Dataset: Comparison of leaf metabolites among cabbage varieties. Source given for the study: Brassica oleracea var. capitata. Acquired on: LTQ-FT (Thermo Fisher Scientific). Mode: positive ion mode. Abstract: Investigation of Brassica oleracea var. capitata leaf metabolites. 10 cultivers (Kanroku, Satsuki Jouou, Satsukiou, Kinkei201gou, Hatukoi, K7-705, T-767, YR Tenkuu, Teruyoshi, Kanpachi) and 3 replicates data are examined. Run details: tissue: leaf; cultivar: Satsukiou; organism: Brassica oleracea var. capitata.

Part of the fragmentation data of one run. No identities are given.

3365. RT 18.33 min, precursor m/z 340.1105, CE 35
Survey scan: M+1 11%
| m/z | rel. int. |
|---|---|
| 120.1377 | 3 |
| 147.0872 | 88 |
| 148.0864 | 100 |
| 322.2422 | 5 |

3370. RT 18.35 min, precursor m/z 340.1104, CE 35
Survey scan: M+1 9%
| m/z | rel. int. |
|---|---|
| 120.1087 | 3 |
| 147.0941 | 82 |
| 148.0779 | 100 |

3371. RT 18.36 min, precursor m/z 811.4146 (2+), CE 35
| m/z | rel. int. |
|---|---|
| 665.8132 | 4 |
| 666.4826 | 7 |
| 679.7988 | 17 |
| 680.4540 | 40 |
| 723.0714 | 9 |
| 736.7125 | 100 |
| 737.5530 | 19 |
| 788.2672 | 20 |
| 793.4904 | 9 |
| 1065.4480 | 7 |
| 1066.5642 | 5 |
| 1164.5654 | 10 |
| 1165.6255 | 14 |
| 1222.6089 | 6 |

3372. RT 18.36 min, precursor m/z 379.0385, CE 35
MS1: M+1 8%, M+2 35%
| m/z | rel. int. |
|---|---|
| 309.9578 | 30 |
| 310.9661 | 100 |

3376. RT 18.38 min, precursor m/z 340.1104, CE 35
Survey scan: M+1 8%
| m/z | rel. int. |
|---|---|
| 147.0698 | 76 |
| 148.0590 | 100 |
| 322.3783 | 3 |

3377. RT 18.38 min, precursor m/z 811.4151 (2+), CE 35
| m/z | rel. int. |
|---|---|
| 666.1241 | 13 |
| 679.8582 | 21 |
| 680.5405 | 36 |
| 723.0775 | 11 |
| 736.6413 | 100 |
| 737.4831 | 23 |
| 788.2180 | 20 |
| 789.1258 | 7 |
| 793.4418 | 13 |
| 1065.4766 | 6 |
| 1066.5344 | 6 |
| 1164.5381 | 15 |
| 1165.5620 | 14 |
| 1221.6167 | 6 |

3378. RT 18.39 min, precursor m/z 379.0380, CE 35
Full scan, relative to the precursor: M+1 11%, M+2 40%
| m/z | rel. int. |
|---|---|
| 309.9764 | 30 |
| 310.9651 | 100 |

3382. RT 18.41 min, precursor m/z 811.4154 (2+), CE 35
| m/z | rel. int. |
|---|---|
| 666.1640 | 12 |
| 680.1298 | 52 |
| 681.0412 | 9 |
| 722.5633 | 12 |
| 736.6077 | 100 |
| 737.4810 | 17 |
| 788.1296 | 15 |
| 788.9206 | 7 |
| 793.6824 | 8 |
| 1065.4982 | 8 |
| 1164.6016 | 14 |
| 1165.5660 | 11 |
| 1221.6379 | 5 |
| 1222.5308 | 5 |

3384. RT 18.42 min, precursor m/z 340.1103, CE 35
| m/z | rel. int. |
|---|---|
| 119.1099 | 3 |
| 147.0836 | 91 |
| 148.0518 | 100 |
| 322.3030 | 5 |

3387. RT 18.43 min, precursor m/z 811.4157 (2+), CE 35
| m/z | rel. int. |
|---|---|
| 666.5208 | 11 |
| 680.1235 | 48 |
| 680.9719 | 10 |
| 722.7120 | 15 |
| 728.1785 | 6 |
| 736.6612 | 100 |
| 737.4612 | 27 |
| 788.2018 | 19 |
| 793.1682 | 6 |
| 1065.4468 | 6 |
| 1164.5471 | 17 |
| 1165.5925 | 14 |
| 1221.5530 | 5 |
| 1222.5430 | 6 |

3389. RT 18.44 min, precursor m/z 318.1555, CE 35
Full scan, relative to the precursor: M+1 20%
| m/z | rel. int. |
|---|---|
| 144.0780 | 27 |
| 157.1488 | 20 |
| 158.1632 | 54 |
| 175.1205 | 100 |
| 201.1472 | 6 |
| 240.2302 | 4 |
| 258.1506 | 24 |
| 259.1756 | 4 |
| 300.2276 | 91 |
| 301.2592 | 78 |

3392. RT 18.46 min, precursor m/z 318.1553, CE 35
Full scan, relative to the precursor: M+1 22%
| m/z | rel. int. |
|---|---|
| 144.1577 | 28 |
| 157.1830 | 24 |
| 158.1618 | 55 |
| 175.1446 | 100 |
| 201.1308 | 5 |
| 239.1142 | 3 |
| 240.1761 | 4 |
| 258.1557 | 33 |
| 300.2245 | 91 |
| 301.2661 | 76 |

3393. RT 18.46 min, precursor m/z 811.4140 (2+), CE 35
| m/z | rel. int. |
|---|---|
| 666.2037 | 15 |
| 680.1489 | 57 |
| 680.9750 | 10 |
| 722.7274 | 9 |
| 736.3638 | 45 |
| 737.0164 | 100 |
| 788.3093 | 20 |
| 789.1086 | 8 |
| 793.4506 | 11 |
| 1066.5293 | 5 |
| 1164.5317 | 12 |
| 1165.5967 | 16 |
| 1166.6451 | 5 |
| 1221.5488 | 6 |

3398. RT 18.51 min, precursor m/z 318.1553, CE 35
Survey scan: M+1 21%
| m/z | rel. int. |
|---|---|
| 112.1488 | 3 |
| 144.1225 | 28 |
| 157.1711 | 25 |
| 158.1309 | 62 |
| 175.1265 | 100 |
| 201.1664 | 6 |
| 240.1758 | 4 |
| 258.2224 | 26 |
| 259.1431 | 4 |
| 283.1838 | 3 |
| 300.1381 | 98 |
| 301.1331 | 83 |

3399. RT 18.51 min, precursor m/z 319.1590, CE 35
| m/z | rel. int. |
|---|---|
| 144.1502 | 30 |
| 145.1658 | 6 |
| 157.2072 | 22 |
| 158.1771 | 60 |
| 159.1766 | 8 |
| 175.1660 | 100 |
| 176.1912 | 13 |
| 201.1712 | 5 |
| 240.1804 | 5 |
| 258.1409 | 24 |
| 259.1982 | 10 |
| 300.1739 | 87 |
| 301.1262 | 96 |
| 302.1211 | 24 |

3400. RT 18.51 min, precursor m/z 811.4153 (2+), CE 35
| m/z | rel. int. |
|---|---|
| 666.0973 | 13 |
| 680.1807 | 44 |
| 680.9169 | 10 |
| 722.7398 | 12 |
| 736.7100 | 100 |
| 737.4925 | 17 |
| 787.9391 | 6 |
| 788.6192 | 15 |
| 793.0932 | 5 |
| 793.9419 | 5 |
| 1066.5509 | 5 |
| 1164.5261 | 11 |
| 1165.5403 | 12 |
| 1222.6115 | 6 |

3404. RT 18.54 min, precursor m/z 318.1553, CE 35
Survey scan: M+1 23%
| m/z | rel. int. |
|---|---|
| 144.1650 | 29 |
| 157.1399 | 22 |
| 158.1474 | 61 |
| 240.2221 | 5 |
| 258.1905 | 26 |
| 259.2518 | 4 |
| 283.0970 | 4 |
| 300.1338 | 100 |
| 301.1501 | 91 |

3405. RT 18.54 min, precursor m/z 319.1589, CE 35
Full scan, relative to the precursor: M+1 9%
| m/z | rel. int. |
|---|---|
| 158.1788 | 58 |
| 159.1494 | 9 |
| 175.1559 | 92 |
| 176.1969 | 15 |
| 201.1644 | 5 |
| 240.2331 | 4 |
| 258.2002 | 19 |
| 259.1917 | 12 |
| 300.1596 | 77 |
| 301.1770 | 100 |
| 302.1363 | 25 |

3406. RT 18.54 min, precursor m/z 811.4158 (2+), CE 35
| m/z | rel. int. |
|---|---|
| 665.8736 | 7 |
| 666.6935 | 8 |
| 680.0605 | 51 |
| 680.9651 | 11 |
| 722.6694 | 13 |
| 736.5986 | 100 |
| 737.4443 | 17 |
| 787.8718 | 11 |
| 788.5476 | 11 |
| 801.6957 | 7 |
| 1065.5438 | 7 |
| 1164.5510 | 17 |
| 1165.6044 | 10 |
| 1221.5968 | 7 |

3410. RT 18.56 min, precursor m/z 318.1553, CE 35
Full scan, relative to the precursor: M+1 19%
| m/z | rel. int. |
|---|---|
| 139.1436 | 3 |
| 144.1200 | 31 |
| 157.1904 | 21 |
| 158.1476 | 67 |
| 175.2056 | 100 |
| 201.1355 | 7 |
| 239.1463 | 4 |
| 240.1453 | 4 |
| 258.1101 | 23 |
| 259.1401 | 6 |
| 283.2158 | 3 |
| 300.1348 | 92 |
| 301.1156 | 83 |

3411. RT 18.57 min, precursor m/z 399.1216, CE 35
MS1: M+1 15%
| m/z | rel. int. |
|---|---|
| 160.0746 | 28 |
| 237.0380 | 100 |
| 279.1108 | 5 |

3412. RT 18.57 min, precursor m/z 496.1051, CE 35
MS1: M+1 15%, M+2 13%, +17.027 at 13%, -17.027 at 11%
| m/z | rel. int. |
|---|---|
| 270.3254 | 31 |
| 276.1884 | 18 |
| 284.1544 | 17 |
| 305.7530 | 8 |
| 334.0044 | 21 |
| 374.9529 | 48 |
| 396.1717 | 10 |
| 399.1004 | 18 |
| 414.9555 | 15 |
| 441.6701 | 8 |
| 460.0659 | 34 |
| 473.2882 | 14 |
| 478.4910 | 88 |
| 479.2093 | 100 |

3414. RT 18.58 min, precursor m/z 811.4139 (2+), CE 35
| m/z | rel. int. |
|---|---|
| 666.1377 | 13 |
| 680.1135 | 44 |
| 681.0027 | 9 |
| 722.6953 | 10 |
| 736.6929 | 100 |
| 737.4355 | 13 |
| 787.8870 | 7 |
| 788.7321 | 16 |
| 793.1750 | 6 |
| 794.0212 | 6 |
| 1065.5148 | 6 |
| 1066.5297 | 6 |
| 1164.5350 | 14 |
| 1165.6243 | 12 |

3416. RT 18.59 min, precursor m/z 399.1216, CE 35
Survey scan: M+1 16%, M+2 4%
| m/z | rel. int. |
|---|---|
| 160.1200 | 28 |
| 237.0819 | 100 |
| 279.1209 | 4 |

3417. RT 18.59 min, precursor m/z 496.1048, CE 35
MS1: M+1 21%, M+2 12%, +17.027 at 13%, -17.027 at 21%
| m/z | rel. int. |
|---|---|
| 163.0419 | 16 |
| 227.0049 | 13 |
| 267.3251 | 12 |
| 334.1474 | 11 |
| 399.2068 | 30 |
| 416.2756 | 13 |
| 421.1538 | 11 |
| 449.6564 | 13 |
| 451.2465 | 13 |
| 464.5147 | 12 |
| 469.7790 | 40 |
| 478.4894 | 45 |
| 479.2560 | 100 |
| 486.4480 | 12 |

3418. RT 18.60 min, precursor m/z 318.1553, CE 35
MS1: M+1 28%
| m/z | rel. int. |
|---|---|
| 144.1465 | 32 |
| 157.1715 | 21 |
| 158.1504 | 62 |
| 175.1580 | 100 |
| 201.1207 | 5 |
| 239.2121 | 3 |
| 258.1827 | 29 |
| 259.2829 | 4 |
| 283.2711 | 3 |
| 300.1444 | 95 |
| 301.1443 | 86 |

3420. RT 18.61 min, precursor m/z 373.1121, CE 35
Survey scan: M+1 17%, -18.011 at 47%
| m/z | rel. int. |
|---|---|
| 153.0560 | 13 |
| 211.1105 | 100 |
| 286.2579 | 4 |
| 341.2260 | 5 |
| 354.9095 | 6 |

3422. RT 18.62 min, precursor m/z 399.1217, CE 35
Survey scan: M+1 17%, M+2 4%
| m/z | rel. int. |
|---|---|
| 160.1027 | 25 |
| 237.0145 | 100 |

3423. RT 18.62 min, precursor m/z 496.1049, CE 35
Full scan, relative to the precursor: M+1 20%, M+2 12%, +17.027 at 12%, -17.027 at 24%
| m/z | rel. int. |
|---|---|
| 282.1830 | 8 |
| 283.1777 | 9 |
| 310.3098 | 6 |
| 337.1347 | 7 |
| 367.3582 | 5 |
| 375.1718 | 16 |
| 394.0679 | 6 |
| 398.8385 | 38 |
| 414.7273 | 9 |
| 450.1808 | 6 |
| 452.0447 | 9 |
| 461.1572 | 14 |
| 478.4943 | 100 |
| 479.1598 | 32 |

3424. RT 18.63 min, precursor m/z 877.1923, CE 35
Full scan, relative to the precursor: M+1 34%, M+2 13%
| m/z | rel. int. |
|---|---|
| 307.9649 | 20 |
| 369.0146 | 69 |
| 496.8851 | 16 |
| 530.9216 | 66 |
| 635.1024 | 100 |
| 637.9731 | 59 |
| 652.1463 | 78 |
| 685.6873 | 26 |
| 703.9183 | 39 |
| 753.1559 | 40 |
| 790.2214 | 30 |
| 797.3116 | 39 |
| 811.5935 | 16 |
| 854.0328 | 46 |
